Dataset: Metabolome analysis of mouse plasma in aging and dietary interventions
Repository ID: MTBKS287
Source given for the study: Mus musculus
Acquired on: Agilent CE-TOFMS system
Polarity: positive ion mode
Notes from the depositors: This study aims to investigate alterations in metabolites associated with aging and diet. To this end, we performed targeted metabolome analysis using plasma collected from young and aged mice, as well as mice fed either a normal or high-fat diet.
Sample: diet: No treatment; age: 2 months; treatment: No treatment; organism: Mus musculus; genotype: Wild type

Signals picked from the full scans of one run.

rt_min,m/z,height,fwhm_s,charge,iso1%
22.50,425.219,6.8e3,5,-,-
22.53,67.389,2.7e3,3,-,-
22.54,65.986,9.1e3,7,-,-
22.54,66.286,7.4e3,7,-,-
22.54,93.050,3.9e3,11,-,-
22.55,68.017,4.3e3,5,-,-
22.55,297.239,2.9e3,17,-,-
22.56,153.031,7.1e3,41,-,-
22.56,425.212,6.1e3,3,-,-
22.56,162.990,5.1e3,22,-,-
22.56,64.019,2.7e3,6,-,-
22.56,101.009,2.4e3,18,-,-
22.58,66.277,7.4e3,7,-,-
22.60,64.984,2.7e3,7,-,-
22.61,182.038,3.0e3,3,-,-
22.63,421.354,2.6e3,720,-,-
22.65,83.149,2.6e3,11,-,-
22.67,311.254,5.0e3,159,-,-
22.68,66.230,8.2e3,7,-,-
22.68,93.050,4.0e3,9,-,-
22.69,66.484,5.5e3,6,-,-
22.69,66.738,3.9e3,11,-,-
22.69,107.073,3.5e3,21,-,-
22.70,64.016,3.0e3,11,-,-
22.71,66.282,7.2e3,4,-,-
22.71,182.033,3.2e3,8,-,-
22.73,67.380,2.7e3,9,-,-
22.74,66.399,6.4e3,4,-,-
22.74,425.213,6.1e3,3,-,-
22.74,116.986,4.2e3,4,-,-
22.74,64.021,3.1e3,7,-,-
22.74,267.235,2.3e3,37,-,-
22.76,66.681,4.7e3,4,-,-
22.78,66.522,5.2e3,9,-,-
22.78,182.038,3.3e3,7,-,-
22.79,66.019,8.9e3,11,-,-
22.80,66.615,5.0e3,5,-,-
22.81,164.984,2.2e3,15,-,-
22.83,297.245,2.5e3,18,-,-
22.84,66.832,3.9e3,9,-,-
